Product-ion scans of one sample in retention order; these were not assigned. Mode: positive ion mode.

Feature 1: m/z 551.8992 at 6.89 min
> 117.0938 100
> 124.9341 26
> 184.0774 45
> 186.1248 38
> 244.1740 36
> 273.1905 29
> 296.2449 35
> 329.1394 36
> 369.3401 43
> 404.7582 29
> 444.2660 35
> 480.1469 32
> 504.3282 29
> 522.0497 52

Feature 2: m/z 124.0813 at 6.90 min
> 84.9622 100
> 108.0558 100
> 113.9663 100

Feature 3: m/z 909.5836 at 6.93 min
> 83.0095 84
> 126.0528 90
> 200.9380 74
> 212.1077 84
> 471.9992 74
> 544.5125 77
> 610.3062 84
> 612.2294 100
> 648.4099 90
> 793.3810 84
> 816.9557 74
> 827.4901 77
> 863.5847 84
> 864.5292 81

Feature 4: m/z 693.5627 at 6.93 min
> 268.2678 7
> 280.2928 8
> 285.2966 14
> 308.2956 12
> 326.3068 15
> 534.5281 13
> 550.3853 10
> 552.3434 7
> 552.4464 9
> 552.5404 100
> 553.5392 32
> 554.5555 8
> 691.4614 9
> 691.5861 9

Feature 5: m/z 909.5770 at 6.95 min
> 86.0962 8
> 113.1334 8
> 341.1878 8
> 566.5498 10
> 756.9839 8
> 762.4751 10
> 806.5150 9
> 807.6255 8
> 808.6669 8
> 811.0174 8
> 854.9020 10
> 863.5505 10
> 890.6039 9
> 909.5782 100

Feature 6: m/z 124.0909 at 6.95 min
> 84.9609 7
> 124.0876 100

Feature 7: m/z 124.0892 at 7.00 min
> 102.9673 6
> 107.0586 5
> 108.9566 4
> 116.9695 3
> 124.0865 100

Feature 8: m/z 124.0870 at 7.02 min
> 83.0575 5
> 124.0864 100

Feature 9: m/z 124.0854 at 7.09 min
> 83.0613 3
> 124.0879 100

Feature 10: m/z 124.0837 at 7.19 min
> 123.0910 23
> 124.0388 5
> 124.0859 100

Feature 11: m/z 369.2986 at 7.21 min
> 86.0594 20
> 119.0878 13
> 129.0575 8
> 184.0742 8
> 203.1854 11
> 208.9854 8
> 255.9876 11
> 269.9241 9
> 324.2958 10
> 324.3392 8
> 352.3154 9
> 357.9780 10
> 367.3319 13
> 369.2975 100

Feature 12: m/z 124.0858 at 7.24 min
> 83.0622 4
> 118.9633 1
> 124.0871 100

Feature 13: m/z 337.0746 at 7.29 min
> 93.0696 51
> 139.0352 63
> 141.1719 97
> 172.1160 91
> 215.9916 80
> 217.1197 60
> 244.8465 74
> 299.0380 54
> 313.0466 69
> 324.7148 66
> 333.6801 51
> 335.1848 80
> 335.2203 89
> 335.3033 100

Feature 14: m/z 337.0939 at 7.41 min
> 149.1339 60
> 184.0769 89
> 218.9065 100
> 229.0403 57
> 301.1466 51
> 303.3154 86
> 321.2091 60

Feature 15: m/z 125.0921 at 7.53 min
> 83.0599 79
> 115.9618 100
> 116.9714 73

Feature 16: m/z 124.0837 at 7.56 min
> 83.0610 10
> 84.9431 3
> 119.0279 3
> 124.0867 100

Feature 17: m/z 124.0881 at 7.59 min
> 83.0578 3
> 124.0875 100

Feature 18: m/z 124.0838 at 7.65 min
> 107.0609 2
> 124.0874 100

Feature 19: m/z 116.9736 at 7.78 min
> 92.9484 41
> 116.9739 100

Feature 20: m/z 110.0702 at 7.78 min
> 85.9825 17
> 88.0045 35
> 93.0707 18
> 97.0095 100
> 106.0144 88
> 110.0706 58

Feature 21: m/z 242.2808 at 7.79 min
> 158.0568 9
> 169.0800 7
> 175.0330 8
> 184.8906 5
> 223.1982 5
> 227.0774 8
> 238.9230 11
> 242.2835 100

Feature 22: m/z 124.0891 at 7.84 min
> 83.0592 4
> 96.0792 1
> 112.0563 2
> 115.9650 1
> 124.0869 100

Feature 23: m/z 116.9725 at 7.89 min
> 74.9370 52
> 76.9303 85
> 102.9491 32
> 104.9388 43
> 110.9626 32
> 112.9522 78
> 116.9726 100

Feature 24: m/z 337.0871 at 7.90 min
> 81.0697 63
> 139.0506 47
> 151.0690 87
> 162.9104 100
> 182.8836 58
> 227.9949 47
> 242.9525 50
> 282.2766 53
> 297.2844 92
> 329.2693 50
> 335.1984 63
> 335.2170 95
> 335.3100 45

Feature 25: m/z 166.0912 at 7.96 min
> 80.9488 7
> 83.0616 9
> 98.9570 8
> 124.0877 100
> 125.0686 5
> 125.0824 9
> 148.0856 14
> 149.0686 5
> 150.9953 10

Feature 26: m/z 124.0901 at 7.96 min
> 81.0710 3
> 83.0587 2
> 84.0469 4
> 106.0640 3
> 115.9634 2
> 116.9746 3
> 124.0864 100

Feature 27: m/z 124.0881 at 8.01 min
> 83.0599 1
> 116.9689 2
> 124.0868 100

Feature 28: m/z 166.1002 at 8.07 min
> 80.9378 8
> 110.0714 5
> 115.9635 8
> 124.0559 6
> 124.0863 92
> 125.0869 19
> 151.0089 9
> 166.0986 100

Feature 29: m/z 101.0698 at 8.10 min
> 89.0005 8
> 101.0708 100

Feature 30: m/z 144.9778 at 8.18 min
> 104.0427 14
> 118.0837 4
> 119.9739 4
> 121.9668 100
> 131.9628 5
> 133.9558 8
> 144.9805 23

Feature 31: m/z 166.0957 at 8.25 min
> 84.9591 4
> 106.0252 7
> 121.9704 5
> 124.0869 74
> 125.0736 18
> 126.0656 8
> 126.1300 7
> 148.0842 11
> 166.0968 100

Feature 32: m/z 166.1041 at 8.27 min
> 83.0612 10
> 124.0866 100
> 125.0691 18
> 126.0662 15
> 148.0868 17
> 149.0700 8

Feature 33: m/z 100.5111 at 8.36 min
> 90.0001 34
> 97.0079 100
> 98.0076 34

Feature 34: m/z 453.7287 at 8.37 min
> 99.1158 9
> 138.1320 9
> 184.1292 24
> 184.8908 25
> 185.1387 8
> 185.8903 8
> 270.3164 15
> 283.9133 8
> 433.6909 8
> 436.3239 11
> 436.4151 100
> 437.4102 10
> 451.2378 11
> 451.3256 8

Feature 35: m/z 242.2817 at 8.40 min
> 85.0969 19
> 117.0582 25
> 160.0893 24
> 161.1279 32
> 184.8898 100
> 187.0871 25
> 210.8788 28
> 227.0852 33
> 228.1329 22

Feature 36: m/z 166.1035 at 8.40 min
> 81.0432 7
> 83.0595 6
> 84.0426 6
> 106.0681 5
> 109.0786 6
> 124.0870 100
> 125.0797 37
> 126.0679 6
> 132.8455 4
> 138.1120 9
> 148.0660 6
> 148.0861 7
> 150.0653 5

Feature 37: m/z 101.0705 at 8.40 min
> 100.0491 8
> 100.1140 14
> 101.0712 100

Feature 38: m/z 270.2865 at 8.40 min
> 135.1170 90
> 149.1377 42
> 166.9863 58
> 223.1446 58
> 227.0909 44
> 230.1420 100
> 254.2445 60

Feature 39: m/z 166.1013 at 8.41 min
> 83.0609 16
> 84.0429 7
> 108.0553 5
> 124.0864 100
> 125.0680 13
> 125.0811 15
> 126.1654 5
> 137.9675 6
> 138.1007 7
> 147.0830 7
> 149.0836 8
> 151.0695 9

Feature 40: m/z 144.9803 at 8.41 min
> 85.0408 3
> 104.0467 4
> 121.9353 2
> 121.9655 100
> 123.9629 11
> 127.0497 3
> 131.9594 7
> 139.9915 3
> 144.9833 41

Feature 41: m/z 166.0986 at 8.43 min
> 83.0629 5
> 84.0417 9
> 85.0274 4
> 85.0775 5
> 93.0714 6
> 101.0361 6
> 102.9667 5
> 107.0608 3
> 110.0736 5
> 124.0654 6
> 124.0868 75
> 125.0857 15
> 148.0826 3
> 166.0971 100

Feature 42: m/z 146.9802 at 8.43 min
> 100.9542 4
> 107.9646 3
> 123.9638 100
> 130.0273 5
> 133.9616 6
> 134.1802 4

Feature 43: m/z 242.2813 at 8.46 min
> 90.9781 6
> 162.1008 6
> 184.8903 9
> 201.0966 6
> 201.1178 9
> 215.0882 6
> 226.2186 10
> 242.2830 100

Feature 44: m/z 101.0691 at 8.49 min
> 83.0830 11
> 98.0000 6
> 101.0705 100

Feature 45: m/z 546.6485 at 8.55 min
> 99.0781 22
> 115.0736 20
> 184.8916 60
> 233.1725 20
> 273.1899 22
> 297.8778 25
> 298.3524 100
> 306.8304 20
> 334.8065 20
> 337.1022 21
> 350.7263 20
> 402.7850 19
> 504.6685 25
> 505.0469 29

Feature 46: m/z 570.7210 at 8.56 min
> 82.9459 12
> 117.0886 11
> 118.0818 11
> 184.8913 14
> 186.1275 11
> 248.1208 14
> 264.9364 13
> 284.8112 11
> 300.2887 26
> 311.2099 13
> 380.2433 13
> 504.6914 12
> 568.5651 59
> 570.7194 100

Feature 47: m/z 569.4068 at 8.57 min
> 104.1082 53
> 107.9687 53
> 186.1184 100
> 215.1430 67
> 282.2766 100
> 283.2831 56
> 301.2926 46
> 306.0961 46
> 311.8824 61
> 312.3262 47
> 399.1276 49
> 400.7364 53
> 423.9928 53
> 516.6572 82

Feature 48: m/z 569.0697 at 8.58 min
> 80.9472 29
> 184.8885 100
> 215.1481 45
> 226.9527 88
> 302.2113 29
> 304.0920 32
> 344.9001 36
> 349.2001 31
> 430.7822 36
> 505.4509 42
> 566.5703 49
> 566.6520 31
> 567.3329 56
> 567.5519 43

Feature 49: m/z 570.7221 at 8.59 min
> 155.0116 4
> 184.8840 5
> 186.1232 6
> 215.1255 3
> 215.1502 6
> 228.8071 4
> 282.2938 4
> 311.1600 3
> 432.1236 3
> 538.8411 3
> 539.7381 5
> 563.3880 5
> 568.5681 19
> 570.7208 100

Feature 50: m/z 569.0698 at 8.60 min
> 81.0304 68
> 117.0920 56
> 186.1257 100
> 190.8984 47
> 200.9616 44
> 227.1282 45
> 244.1444 42
> 255.1586 42
> 281.2964 43
> 311.2916 60
> 311.3190 52
> 363.9130 43
> 422.2894 48
> 505.3324 45

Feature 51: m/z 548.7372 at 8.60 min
> 80.9466 24
> 111.1170 21
> 157.1166 21
> 168.8941 23
> 216.9194 33
> 296.2631 32
> 298.3498 100
> 299.3488 26
> 325.2235 21
> 333.3148 23
> 353.7862 28
> 358.8200 23
> 487.2466 22
> 546.4819 40

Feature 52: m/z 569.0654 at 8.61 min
> 77.0614 39
> 175.1310 41
> 184.8924 49
> 186.1270 42
> 190.9005 59
> 215.1461 99
> 282.2821 100
> 298.2660 39
> 302.7114 40
> 310.3086 80
> 318.2332 40
> 352.8054 78
> 389.2630 40
> 505.4668 42

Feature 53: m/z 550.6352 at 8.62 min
> 117.0910 5
> 118.0857 2
> 135.0931 2
> 136.9973 2
> 147.0526 2
> 188.9581 2
> 215.0886 2
> 216.9253 3
> 226.9590 3
> 295.2091 2
> 298.3462 8
> 324.9318 2
> 547.4940 4
> 550.6292 100

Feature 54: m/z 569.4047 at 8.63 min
> 81.0306 100
> 117.0914 59
> 175.1319 77
> 213.1236 62
> 215.1419 85
> 273.1543 62
> 282.2852 62
> 298.2777 70
> 300.2903 84
> 351.2395 69
> 516.9294 82
> 546.4248 61
> 563.9239 82
> 566.5493 74

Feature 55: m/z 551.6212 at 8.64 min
> 82.9455 27
> 117.0912 39
> 137.1121 56
> 148.8242 30
> 184.8905 85
> 185.8870 25
> 186.1267 44
> 190.9078 54
> 233.0911 31
> 298.3474 100
> 319.0040 32
> 465.3177 31
> 540.0143 28
> 548.5815 26

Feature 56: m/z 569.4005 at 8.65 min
> 117.0920 72
> 184.8886 43
> 215.1478 68
> 244.1644 69
> 273.1837 93
> 282.2766 67
> 284.8178 53
> 302.2227 56
> 341.1207 37
> 408.2379 36
> 424.7641 47
> 438.7872 39
> 564.0960 37
> 566.5601 100

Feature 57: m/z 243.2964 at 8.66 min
> 90.9757 66
> 121.0645 86
> 149.0860 71
> 184.8869 100
> 216.1196 71
> 220.9043 91

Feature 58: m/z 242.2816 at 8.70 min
> 85.0956 4
> 90.9788 10
> 184.8835 4
> 200.9610 7
> 202.9017 7
> 203.9045 4
> 233.9022 4
> 242.2841 100

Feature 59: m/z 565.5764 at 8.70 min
> 184.8921 14
> 186.1302 16
> 209.1372 16
> 282.2782 79
> 283.2813 36
> 284.8180 27
> 299.3039 15
> 300.2911 14
> 310.3109 90
> 311.3077 21
> 352.8022 33
> 389.2490 16
> 562.3751 15
> 565.5687 100

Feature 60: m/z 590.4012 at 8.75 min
> 81.0291 4
> 117.0938 6
> 175.1338 4
> 184.8893 4
> 186.1241 10
> 215.1473 5
> 245.2309 4
> 247.8336 3
> 263.2309 3
> 264.2643 3
> 587.4645 4
> 587.5491 55
> 588.5538 32
> 590.4008 100

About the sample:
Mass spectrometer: impact
Run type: blank
Method: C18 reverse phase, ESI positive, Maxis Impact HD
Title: Malawi Legume Study
